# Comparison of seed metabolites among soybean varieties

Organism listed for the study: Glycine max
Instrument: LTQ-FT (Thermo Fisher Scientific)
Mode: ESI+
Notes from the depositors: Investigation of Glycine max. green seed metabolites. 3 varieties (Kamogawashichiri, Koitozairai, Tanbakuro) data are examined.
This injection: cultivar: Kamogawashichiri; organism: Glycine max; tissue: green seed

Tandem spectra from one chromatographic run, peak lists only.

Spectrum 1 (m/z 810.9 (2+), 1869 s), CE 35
666.1[0.19]
679.8[0.43]
680.5[0.39]
723.1[0.12]
736.7[1.00]
737.6[0.22]
787.9[0.10]
1164.5[0.21]
1165.6[0.12]
1221.6[0.10]

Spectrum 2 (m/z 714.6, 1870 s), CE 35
516.6[0.04]
534.4[0.17]
552.0[0.02]
573.6[0.03]
696.4[1.00]
697.4[0.03]

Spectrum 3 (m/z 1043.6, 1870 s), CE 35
405.2[0.25]
441.1[0.14]
581.3[1.00]
669.5[0.20]
810.4[0.19]
987.8[0.14]
988.5[0.24]
1006.1[0.17]
1007.8[0.30]
1024.4[0.21]

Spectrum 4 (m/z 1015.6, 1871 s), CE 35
405.4[0.17]
423.4[1.00]
493.2[0.07]
511.3[0.34]
581.4[0.91]
599.0[0.15]
669.3[0.18]
706.9[0.11]
718.9[0.29]
869.2[0.06]

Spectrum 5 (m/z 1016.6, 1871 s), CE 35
405.5[0.26]
423.5[0.81]
511.4[0.35]
581.3[1.00]
599.2[0.23]
669.3[0.27]
706.9[0.15]
718.8[0.57]
736.9[0.11]
763.0[0.10]

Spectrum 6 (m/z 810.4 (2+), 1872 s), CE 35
666.0[0.34]
680.1[1.00]
681.1[0.16]
722.7[0.25]
736.4[0.85]
737.1[0.99]
788.1[0.23]
1065.6[0.16]
1164.6[0.25]
1165.6[0.18]

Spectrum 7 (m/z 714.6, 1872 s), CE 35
534.5[0.17]
573.5[0.04]
696.4[1.00]
697.4[0.04]

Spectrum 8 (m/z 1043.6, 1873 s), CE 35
423.5[1.00]
424.6[0.49]
581.5[0.75]
587.3[0.27]
599.6[0.30]
760.8[0.27]
898.7[0.28]
911.0[0.89]
966.9[0.60]
1022.5[0.33]

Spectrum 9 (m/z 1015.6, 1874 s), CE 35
405.0[0.10]
423.4[0.79]
511.3[0.33]
581.4[1.00]
599.4[0.15]
669.4[0.21]
707.0[0.15]
718.4[0.12]
719.1[0.27]
869.2[0.09]

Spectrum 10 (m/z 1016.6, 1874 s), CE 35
405.4[0.14]
423.4[0.94]
424.4[0.15]
511.4[0.22]
581.4[1.00]
599.1[0.25]
669.3[0.24]
718.4[0.12]
719.1[0.25]
737.0[0.11]

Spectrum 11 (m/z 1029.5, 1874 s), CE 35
407.0[0.32]
423.4[0.34]
441.3[0.51]
581.3[0.18]
599.2[1.00]
605.3[0.17]
616.5[0.19]
617.2[0.29]
865.0[0.46]
882.9[0.45]

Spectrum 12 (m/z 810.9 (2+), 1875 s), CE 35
666.2[0.17]
680.1[0.54]
681.0[0.14]
722.6[0.13]
727.8[0.09]
736.6[1.00]
737.4[0.18]
787.9[0.15]
1164.6[0.14]
1165.5[0.13]

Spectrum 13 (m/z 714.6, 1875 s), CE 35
516.6[0.03]
534.4[0.15]
552.1[0.03]
573.5[0.04]
696.4[1.00]
697.5[0.05]

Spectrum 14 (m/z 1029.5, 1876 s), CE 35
406.8[0.13]
423.5[0.67]
441.3[1.00]
581.5[0.28]
599.3[0.89]
605.0[0.24]
617.0[0.69]
763.1[0.13]
864.9[0.69]
883.0[0.41]

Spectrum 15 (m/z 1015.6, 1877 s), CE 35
405.3[0.14]
423.4[0.84]
511.3[0.40]
581.4[1.00]
599.4[0.24]
669.4[0.21]
707.0[0.15]
718.9[0.42]
934.2[0.12]
990.3[0.12]

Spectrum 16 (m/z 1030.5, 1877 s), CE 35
406.9[0.25]
423.4[0.63]
441.3[0.77]
581.4[0.23]
599.2[1.00]
605.1[0.34]
616.9[0.68]
864.4[0.18]
865.1[0.35]
883.1[0.57]

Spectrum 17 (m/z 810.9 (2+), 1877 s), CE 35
666.0[0.13]
666.9[0.09]
680.1[0.51]
681.0[0.12]
722.7[0.17]
736.7[1.00]
737.6[0.21]
788.6[0.10]
1164.6[0.18]
1165.7[0.11]

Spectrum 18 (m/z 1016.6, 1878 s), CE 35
405.4[0.09]
423.3[0.88]
424.4[0.23]
441.6[0.12]
511.3[0.27]
581.5[1.00]
599.1[0.19]
669.5[0.16]
718.9[0.35]
737.2[0.12]

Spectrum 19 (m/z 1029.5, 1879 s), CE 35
406.7[0.18]
423.5[0.55]
441.3[0.71]
581.5[0.18]
599.3[1.00]
605.1[0.18]
616.9[0.52]
865.0[0.28]
882.9[0.59]
984.3[0.14]

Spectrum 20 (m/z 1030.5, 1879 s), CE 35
407.0[0.32]
423.4[0.46]
441.3[0.53]
581.4[0.11]
599.2[1.00]
604.9[0.20]
616.9[0.78]
635.1[0.13]
865.0[0.45]
882.9[0.84]

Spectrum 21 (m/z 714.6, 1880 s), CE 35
516.7[0.02]
534.5[0.16]
552.2[0.02]
573.6[0.03]
696.3[1.00]
697.5[0.03]

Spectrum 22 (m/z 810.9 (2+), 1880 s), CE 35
666.2[0.15]
679.8[0.32]
680.5[0.28]
723.2[0.12]
736.6[1.00]
737.6[0.19]
788.1[0.16]
1164.6[0.18]
1165.6[0.10]
1221.6[0.09]

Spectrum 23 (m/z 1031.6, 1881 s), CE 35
441.5[0.26]
442.4[0.42]
599.7[0.60]
600.5[0.45]
617.1[0.34]
618.1[1.00]
865.1[0.39]
866.1[0.51]
883.4[0.35]
884.2[0.58]

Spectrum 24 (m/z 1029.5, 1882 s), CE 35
423.5[0.37]
441.3[0.45]
553.2[0.18]
581.4[0.24]
599.1[1.00]
605.0[0.35]
616.7[0.18]
617.3[0.21]
864.9[0.52]
883.0[0.62]

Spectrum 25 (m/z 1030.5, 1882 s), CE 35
406.7[0.24]
423.4[0.59]
441.4[0.73]
581.4[0.24]
599.3[0.89]
605.0[0.54]
617.0[0.86]
635.2[0.28]
865.2[0.39]
882.9[1.00]

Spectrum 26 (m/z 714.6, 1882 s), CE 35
516.5[0.04]
534.4[0.16]
573.6[0.05]
696.4[1.00]
697.5[0.03]

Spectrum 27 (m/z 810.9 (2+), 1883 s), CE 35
666.1[0.26]
680.1[1.00]
681.1[0.19]
722.4[0.19]
736.4[1.00]
737.0[0.79]
737.7[0.31]
788.2[0.30]
1164.6[0.33]
1165.7[0.19]

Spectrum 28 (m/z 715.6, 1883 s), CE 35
534.4[0.17]
535.5[0.05]
552.2[0.04]
573.6[0.03]
696.4[1.00]
697.5[0.34]

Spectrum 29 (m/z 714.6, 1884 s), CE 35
516.6[0.02]
534.4[0.17]
573.5[0.04]
696.3[1.00]
697.4[0.03]

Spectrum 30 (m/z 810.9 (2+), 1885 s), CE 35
666.6[0.11]
679.8[0.35]
680.5[0.24]
681.1[0.13]
722.7[0.13]
736.7[1.00]
737.6[0.20]
788.2[0.18]
1164.6[0.19]
1165.6[0.11]

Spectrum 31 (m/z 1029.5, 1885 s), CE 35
423.4[0.86]
440.7[0.51]
441.5[0.71]
522.8[0.48]
552.9[0.52]
599.2[1.00]
865.2[0.63]
883.0[0.63]
993.4[0.44]
1012.5[0.69]

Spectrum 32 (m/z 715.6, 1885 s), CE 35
534.4[0.17]
535.4[0.05]
552.3[0.04]
573.5[0.04]
696.4[1.00]
697.4[0.35]

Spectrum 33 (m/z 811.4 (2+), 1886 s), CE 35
666.1[0.16]
679.9[0.35]
680.6[0.36]
722.7[0.19]
736.6[1.00]
737.6[0.25]
787.9[0.11]
788.6[0.12]
1164.7[0.18]
1165.6[0.13]

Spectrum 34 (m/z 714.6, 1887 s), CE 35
516.4[0.03]
534.5[0.17]
552.0[0.03]
573.5[0.03]
696.4[1.00]
697.4[0.03]

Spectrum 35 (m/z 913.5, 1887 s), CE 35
423.4[0.62]
441.4[0.79]
581.4[0.27]
599.2[1.00]
605.0[0.40]
616.6[0.31]
617.2[0.54]
634.9[0.16]
766.9[0.20]
781.1[0.14]

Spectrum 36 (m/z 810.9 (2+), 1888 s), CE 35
666.2[0.19]
679.9[0.37]
680.5[0.31]
723.1[0.10]
736.7[1.00]
737.5[0.20]
787.9[0.09]
1164.6[0.19]
1165.6[0.09]
1221.7[0.09]

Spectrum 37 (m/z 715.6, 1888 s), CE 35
534.4[0.17]
535.5[0.07]
552.2[0.04]
573.5[0.04]
574.5[0.02]
696.4[1.00]
697.4[0.41]

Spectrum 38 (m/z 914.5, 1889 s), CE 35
423.4[0.51]
441.3[0.78]
581.3[0.15]
599.3[0.93]
600.4[0.18]
605.0[0.37]
617.0[1.00]
763.1[0.20]
767.0[0.32]
781.0[0.18]

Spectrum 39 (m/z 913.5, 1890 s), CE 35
405.4[0.14]
423.4[0.55]
441.4[0.71]
581.4[0.26]
599.3[1.00]
605.0[0.35]
617.0[0.79]
763.0[0.19]
767.0[0.23]
781.1[0.20]

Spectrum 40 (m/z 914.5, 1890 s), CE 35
423.4[0.47]
441.3[0.69]
581.4[0.19]
599.2[1.00]
605.0[0.38]
617.0[0.82]
635.0[0.21]
763.0[0.14]
767.2[0.24]
781.0[0.22]

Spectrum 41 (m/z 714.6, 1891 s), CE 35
516.6[0.02]
534.4[0.18]
552.0[0.03]
573.5[0.03]
696.4[1.00]
697.3[0.04]

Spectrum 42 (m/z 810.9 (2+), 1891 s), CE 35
666.2[0.26]
680.1[1.00]
681.1[0.22]
722.7[0.25]
736.4[0.94]
737.1[0.97]
788.2[0.32]
1164.6[0.29]
1165.6[0.17]
1221.6[0.15]

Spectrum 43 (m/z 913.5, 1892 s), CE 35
423.5[0.67]
441.3[0.83]
581.4[0.22]
599.2[1.00]
605.1[0.41]
617.0[0.78]
635.0[0.14]
762.8[0.15]
767.1[0.19]
781.0[0.22]

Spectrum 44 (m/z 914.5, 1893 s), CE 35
423.3[0.42]
441.3[0.81]
581.4[0.20]
599.3[1.00]
600.5[0.20]
605.1[0.37]
617.0[0.89]
763.0[0.18]
767.0[0.35]
780.9[0.24]

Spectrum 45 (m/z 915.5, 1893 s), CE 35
423.3[0.52]
424.5[0.37]
441.3[1.00]
442.3[0.51]
599.3[0.96]
600.3[0.85]
605.1[0.53]
606.2[0.37]
617.1[0.98]
618.1[0.81]

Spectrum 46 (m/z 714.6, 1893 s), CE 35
516.5[0.03]
534.4[0.16]
552.2[0.03]
573.5[0.04]
696.4[1.00]
697.4[0.05]

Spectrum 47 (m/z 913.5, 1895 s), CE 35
405.4[0.13]
423.5[0.53]
441.3[0.69]
581.5[0.21]
599.4[1.00]
605.1[0.26]
617.1[0.64]
634.9[0.17]
767.1[0.16]
781.0[0.13]

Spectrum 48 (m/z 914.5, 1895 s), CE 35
423.4[0.54]
441.3[0.85]
581.3[0.16]
599.3[0.98]
605.2[0.46]
617.1[1.00]
635.1[0.19]
763.1[0.20]
767.1[0.33]
781.1[0.22]

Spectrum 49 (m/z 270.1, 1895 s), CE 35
107.1[0.07]
136.1[0.06]
213.2[0.30]
214.2[0.05]
237.2[0.40]
238.2[0.09]
241.1[0.05]
253.1[0.10]
254.1[1.00]
255.2[0.14]

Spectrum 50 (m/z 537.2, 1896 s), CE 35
269.1[1.00]

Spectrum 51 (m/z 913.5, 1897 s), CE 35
423.5[0.59]
441.3[0.71]
581.3[0.20]
599.2[1.00]
605.0[0.31]
617.0[0.71]
634.9[0.13]
762.9[0.11]
767.1[0.14]
781.0[0.19]

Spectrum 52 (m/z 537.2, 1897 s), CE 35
269.1[1.00]

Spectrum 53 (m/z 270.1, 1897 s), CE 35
107.1[0.08]
136.1[0.05]
213.2[0.30]
214.2[0.07]
237.1[0.39]
238.1[0.04]
241.2[0.05]
253.2[0.08]
254.2[1.00]
255.2[0.22]

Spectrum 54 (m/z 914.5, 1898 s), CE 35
423.3[0.51]
441.3[0.72]
581.4[0.20]
599.3[1.00]
605.1[0.40]
617.0[0.94]
737.0[0.17]
762.9[0.18]
767.0[0.36]
781.0[0.26]

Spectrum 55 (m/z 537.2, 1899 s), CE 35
269.1[1.00]

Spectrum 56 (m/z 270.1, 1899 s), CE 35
107.0[0.09]
163.0[0.04]
213.2[0.31]
214.2[0.06]
237.1[0.38]
238.1[0.07]
241.2[0.07]
253.3[0.13]
254.1[1.00]
255.0[0.18]

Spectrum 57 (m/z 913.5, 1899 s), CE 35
423.5[0.65]
441.3[0.77]
581.5[0.23]
599.2[1.00]
605.1[0.33]
617.1[0.68]
635.1[0.17]
762.8[0.14]
767.1[0.15]
781.0[0.13]

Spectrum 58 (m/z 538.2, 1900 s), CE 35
269.1[1.00]

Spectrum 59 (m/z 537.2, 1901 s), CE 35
269.1[1.00]

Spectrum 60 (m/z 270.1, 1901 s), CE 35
107.1[0.10]
118.0[0.05]
213.2[0.37]
214.3[0.04]
237.1[0.40]
238.1[0.06]
241.2[0.06]
253.1[0.11]
254.1[1.00]
255.2[0.13]

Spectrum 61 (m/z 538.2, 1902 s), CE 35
269.2[1.00]
270.1[0.02]

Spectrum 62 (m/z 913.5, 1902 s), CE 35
423.3[0.58]
441.3[0.85]
581.4[0.21]
599.3[1.00]
604.5[0.19]
605.2[0.31]
617.0[0.51]
762.9[0.14]
767.1[0.30]
781.1[0.24]

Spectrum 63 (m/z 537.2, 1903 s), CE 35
269.2[1.00]

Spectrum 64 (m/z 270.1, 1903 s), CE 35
107.0[0.13]
136.1[0.04]
137.0[0.05]
213.1[0.29]
214.2[0.06]
237.1[0.36]
241.2[0.05]
253.1[0.08]
254.1[1.00]
255.2[0.16]

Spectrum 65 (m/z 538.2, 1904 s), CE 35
269.2[1.00]
270.1[0.05]

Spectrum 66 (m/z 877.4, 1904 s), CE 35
397.3[0.02]
609.3[1.00]

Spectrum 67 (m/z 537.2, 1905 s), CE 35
184.2[0.04]
269.1[1.00]

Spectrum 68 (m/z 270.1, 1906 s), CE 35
107.0[0.10]
118.1[0.06]
136.1[0.07]
213.1[0.32]
237.1[0.38]
238.1[0.06]
241.2[0.06]
253.1[0.08]
254.1[1.00]
255.1[0.15]

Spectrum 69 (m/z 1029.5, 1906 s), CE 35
405.4[0.21]
423.5[0.64]
441.4[0.86]
581.4[0.28]
599.3[1.00]
605.2[0.21]
617.1[0.50]
821.0[0.26]
883.1[0.71]
967.2[0.82]

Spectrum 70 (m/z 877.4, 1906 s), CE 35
609.4[1.00]

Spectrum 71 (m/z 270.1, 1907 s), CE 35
107.1[0.09]
118.1[0.04]
137.0[0.05]
213.2[0.35]
214.2[0.04]
237.1[0.40]
241.2[0.07]
253.0[0.12]
254.1[1.00]
255.2[0.19]

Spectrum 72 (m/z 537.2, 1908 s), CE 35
184.2[0.07]
269.1[1.00]
517.7[0.03]
518.6[0.04]
519.4[0.03]
520.5[0.04]

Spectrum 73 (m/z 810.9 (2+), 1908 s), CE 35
666.1[0.17]
680.1[0.57]
681.0[0.10]
722.7[0.15]
736.6[1.00]
737.5[0.20]
788.1[0.19]
1164.6[0.20]
1165.6[0.11]
1221.6[0.09]

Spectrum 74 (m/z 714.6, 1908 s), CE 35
516.5[0.03]
534.4[0.17]
552.2[0.02]
573.5[0.04]
696.4[1.00]
697.5[0.02]

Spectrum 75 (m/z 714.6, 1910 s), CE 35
516.5[0.03]
534.4[0.15]
552.2[0.03]
573.4[0.03]
696.4[1.00]
697.5[0.03]

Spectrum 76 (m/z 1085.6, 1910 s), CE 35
405.4[0.18]
423.3[0.86]
566.4[0.12]
567.2[0.40]
581.5[1.00]
599.1[0.27]
725.1[0.83]
743.1[0.21]
923.2[0.26]
939.1[0.09]

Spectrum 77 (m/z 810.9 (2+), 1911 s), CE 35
666.1[0.20]
680.1[0.60]
681.0[0.12]
722.7[0.14]
736.6[1.00]
737.6[0.22]
788.6[0.10]
1164.5[0.19]
1165.5[0.10]
1221.6[0.11]

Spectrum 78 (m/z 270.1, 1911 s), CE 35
107.1[0.12]
137.0[0.06]
213.1[0.35]
214.0[0.07]
237.1[0.36]
238.1[0.07]
241.2[0.06]
253.2[0.13]
254.1[1.00]
255.2[0.18]

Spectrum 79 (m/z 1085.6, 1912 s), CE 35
365.5[0.08]
405.4[0.24]
423.4[0.73]
441.3[0.07]
567.0[0.41]
581.4[1.00]
599.3[0.22]
725.2[0.74]
742.8[0.26]
923.2[0.25]

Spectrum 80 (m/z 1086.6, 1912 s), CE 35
423.4[0.62]
424.4[0.20]
567.3[0.46]
581.3[0.93]
582.4[0.25]
599.2[0.20]
725.2[1.00]
726.2[0.24]
743.1[0.34]
923.0[0.21]

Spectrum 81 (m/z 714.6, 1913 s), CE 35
516.5[0.03]
534.4[0.16]
552.4[0.03]
573.5[0.03]
696.4[1.00]
697.4[0.03]

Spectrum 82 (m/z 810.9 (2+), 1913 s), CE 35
666.2[0.21]
680.1[0.61]
681.1[0.19]
722.7[0.21]
736.7[1.00]
737.6[0.22]
787.9[0.16]
788.6[0.11]
1164.6[0.22]
1165.5[0.12]

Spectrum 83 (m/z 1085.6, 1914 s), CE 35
405.4[0.22]
423.3[0.86]
441.2[0.08]
567.1[0.44]
581.3[1.00]
585.0[0.09]
599.4[0.21]
725.1[0.84]
743.0[0.36]
923.2[0.18]

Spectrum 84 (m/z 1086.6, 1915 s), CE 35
405.5[0.22]
423.4[0.74]
567.0[0.48]
581.4[0.89]
582.5[0.24]
599.3[0.18]
725.1[1.00]
726.1[0.27]
743.0[0.39]
923.1[0.23]

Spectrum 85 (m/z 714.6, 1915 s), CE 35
516.5[0.02]
534.4[0.17]
573.5[0.04]
696.3[1.00]
697.5[0.03]

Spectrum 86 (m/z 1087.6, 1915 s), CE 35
423.4[0.69]
424.4[0.19]
567.0[0.59]
581.4[0.84]
582.4[0.31]
599.3[0.22]
725.1[1.00]
726.2[0.40]
743.0[0.34]
923.1[0.30]

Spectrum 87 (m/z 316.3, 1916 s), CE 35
109.2[0.02]
123.1[0.02]
245.3[0.03]
262.3[0.05]
263.3[0.05]
268.4[0.04]
280.3[0.79]
281.4[0.16]
298.4[1.00]
299.3[0.20]

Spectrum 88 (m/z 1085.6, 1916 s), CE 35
405.5[0.25]
423.4[0.83]
566.5[0.10]
567.1[0.39]
581.4[0.91]
585.0[0.10]
599.3[0.22]
725.1[1.00]
743.0[0.32]
923.0[0.22]

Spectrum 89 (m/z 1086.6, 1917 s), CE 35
405.3[0.22]
423.3[0.76]
566.9[0.59]
581.4[1.00]
582.5[0.34]
599.3[0.21]
725.1[0.90]
726.1[0.38]
743.0[0.38]
923.0[0.23]

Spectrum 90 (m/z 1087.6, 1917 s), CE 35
423.4[0.66]
424.4[0.26]
567.0[0.56]
568.0[0.17]
581.3[0.89]
582.3[0.31]
725.1[1.00]
726.1[0.41]
743.1[0.36]
923.1[0.37]

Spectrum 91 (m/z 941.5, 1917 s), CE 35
421.5[0.35]
439.3[0.65]
456.9[0.05]
579.5[0.10]
597.3[1.00]
603.0[0.09]
615.0[0.53]
632.9[0.08]
794.7[0.15]
795.3[0.84]

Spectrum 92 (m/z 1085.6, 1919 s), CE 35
405.4[0.21]
423.4[0.79]
567.0[0.50]
581.4[1.00]
599.4[0.21]
725.1[0.95]
742.5[0.12]
743.2[0.23]
760.8[0.10]
923.2[0.22]

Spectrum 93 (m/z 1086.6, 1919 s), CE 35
405.4[0.27]
423.4[0.77]
566.9[0.56]
581.3[0.89]
582.4[0.33]
599.3[0.22]
725.2[1.00]
726.2[0.24]
742.7[0.21]
923.0[0.29]

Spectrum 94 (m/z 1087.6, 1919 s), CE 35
405.4[0.21]
423.4[0.64]
424.3[0.23]
567.0[0.58]
581.4[0.87]
582.4[0.31]
725.1[1.00]
726.1[0.41]
743.1[0.44]
923.1[0.26]

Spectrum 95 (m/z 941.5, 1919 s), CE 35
421.4[0.35]
439.3[0.67]
457.1[0.06]
579.5[0.07]
596.7[0.08]
597.4[0.81]
603.0[0.11]
615.2[0.42]
633.1[0.09]
795.2[1.00]

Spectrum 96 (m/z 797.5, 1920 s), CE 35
351.2[0.04]
365.2[0.05]
383.3[0.04]
405.4[0.14]
423.3[0.73]
441.2[0.66]
581.2[0.26]
599.3[1.00]
600.3[0.05]
617.1[0.15]

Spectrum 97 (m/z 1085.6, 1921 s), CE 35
405.5[0.26]
423.4[0.97]
567.1[0.44]
581.4[1.00]
585.1[0.08]
599.4[0.15]
617.1[0.06]
725.2[0.96]
742.9[0.29]
923.1[0.23]

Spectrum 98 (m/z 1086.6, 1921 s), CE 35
405.5[0.24]
423.4[0.72]
567.0[0.62]
581.3[1.00]
582.4[0.27]
599.3[0.16]
725.2[0.96]
726.2[0.23]
743.2[0.31]
923.1[0.29]

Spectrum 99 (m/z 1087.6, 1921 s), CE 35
405.4[0.19]
423.4[0.75]
424.3[0.29]
567.0[0.60]
581.4[0.80]
582.4[0.40]
725.2[1.00]
726.2[0.52]
742.9[0.49]
923.1[0.30]

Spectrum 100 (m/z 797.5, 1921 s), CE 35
351.2[0.04]
365.3[0.04]
405.4[0.11]
423.4[0.65]
441.3[0.64]
581.3[0.25]
597.3[0.03]
599.3[1.00]
600.4[0.04]
617.1[0.13]

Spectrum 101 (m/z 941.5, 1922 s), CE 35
421.4[0.34]
439.3[0.81]
456.9[0.06]
579.5[0.10]
597.3[0.99]
603.1[0.10]
615.0[0.46]
632.9[0.13]
779.1[0.05]
795.3[1.00]

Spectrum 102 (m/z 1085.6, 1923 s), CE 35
405.4[0.22]
423.4[0.69]
441.3[0.09]
567.2[0.42]
581.3[1.00]
584.9[0.11]
599.3[0.20]
725.2[0.88]
743.1[0.31]
923.2[0.22]

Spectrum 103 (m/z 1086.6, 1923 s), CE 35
405.4[0.23]
423.3[0.77]
567.1[0.55]
581.4[0.87]
582.4[0.25]
599.3[0.21]
725.2[1.00]
726.2[0.29]
743.1[0.37]
923.1[0.24]

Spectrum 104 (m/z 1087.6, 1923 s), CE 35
405.4[0.19]
423.4[0.58]
424.4[0.24]
567.0[0.67]
581.3[0.83]
582.4[0.29]
725.1[1.00]
726.2[0.43]
743.0[0.37]
923.0[0.29]

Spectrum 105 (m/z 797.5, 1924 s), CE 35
405.5[0.14]
423.4[0.72]
441.3[0.73]
442.4[0.06]
580.9[0.06]
581.5[0.25]
598.7[0.09]
599.3[1.00]
616.5[0.05]
617.2[0.15]

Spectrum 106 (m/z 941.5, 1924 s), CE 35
381.3[0.06]
421.3[0.36]
439.2[0.79]
457.1[0.08]
579.4[0.08]
597.3[0.84]
603.2[0.13]
615.1[0.37]
778.8[0.06]
795.1[1.00]

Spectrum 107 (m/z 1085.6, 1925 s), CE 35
405.6[0.20]
423.4[1.00]
441.3[0.10]
567.0[0.43]
581.3[0.97]
599.2[0.20]
724.6[0.11]
725.3[0.81]
743.0[0.40]
923.2[0.18]

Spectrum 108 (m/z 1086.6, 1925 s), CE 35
405.3[0.27]
423.4[0.84]
566.6[0.23]
567.2[0.54]
581.4[0.99]
582.4[0.30]
725.2[1.00]
726.2[0.25]
743.1[0.32]
923.0[0.28]

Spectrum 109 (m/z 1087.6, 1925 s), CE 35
405.4[0.24]
423.4[0.64]
424.4[0.26]
567.0[0.62]
581.4[0.81]
582.4[0.36]
725.2[1.00]
726.2[0.39]
743.1[0.47]
923.2[0.33]

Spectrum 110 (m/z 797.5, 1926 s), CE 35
365.3[0.04]
383.3[0.03]
405.4[0.14]
411.4[0.02]
423.4[0.56]
441.3[0.55]
581.4[0.26]
599.2[1.00]
600.2[0.02]
617.0[0.14]

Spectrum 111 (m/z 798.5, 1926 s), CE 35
405.4[0.13]
423.4[0.67]
424.5[0.16]
441.4[0.62]
442.4[0.17]
581.4[0.27]
582.4[0.11]
599.3[1.00]
600.4[0.38]
616.9[0.16]

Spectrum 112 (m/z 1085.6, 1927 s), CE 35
365.4[0.08]
405.5[0.20]
423.5[0.88]
566.9[0.51]
581.3[1.00]
585.0[0.10]
599.4[0.13]
725.2[0.86]
743.0[0.18]
923.1[0.23]

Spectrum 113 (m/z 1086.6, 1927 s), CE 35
423.4[0.63]
424.4[0.17]
566.9[0.37]
581.4[0.77]
582.5[0.24]
599.2[0.17]
725.1[1.00]
726.2[0.21]
743.1[0.35]
923.0[0.24]

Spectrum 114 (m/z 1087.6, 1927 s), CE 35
423.3[0.62]
424.3[0.21]
567.1[0.61]
568.1[0.18]
581.4[0.80]
582.3[0.30]
725.2[1.00]
726.2[0.48]
743.2[0.36]
923.2[0.28]

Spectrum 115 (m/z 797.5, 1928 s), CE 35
405.4[0.08]
423.4[0.61]
424.4[0.06]
441.3[0.72]
442.3[0.03]
581.3[0.28]
598.6[0.05]
599.3[1.00]
600.3[0.12]
617.0[0.17]

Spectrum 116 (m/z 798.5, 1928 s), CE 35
405.5[0.12]
423.4[0.65]
424.4[0.19]
441.3[0.71]
442.3[0.18]
581.3[0.24]
582.5[0.10]
599.3[1.00]
600.3[0.30]
617.0[0.16]

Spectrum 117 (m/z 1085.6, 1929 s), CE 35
405.5[0.23]
423.4[0.94]
549.2[0.09]
567.2[0.39]
581.3[1.00]
599.3[0.23]
724.6[0.13]
725.3[0.84]
743.0[0.31]
923.2[0.21]

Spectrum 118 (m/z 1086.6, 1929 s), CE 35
405.4[0.19]
423.4[0.86]
424.5[0.18]
567.0[0.52]
581.4[1.00]
582.5[0.32]
725.1[0.97]
726.3[0.36]
743.1[0.43]
923.1[0.34]
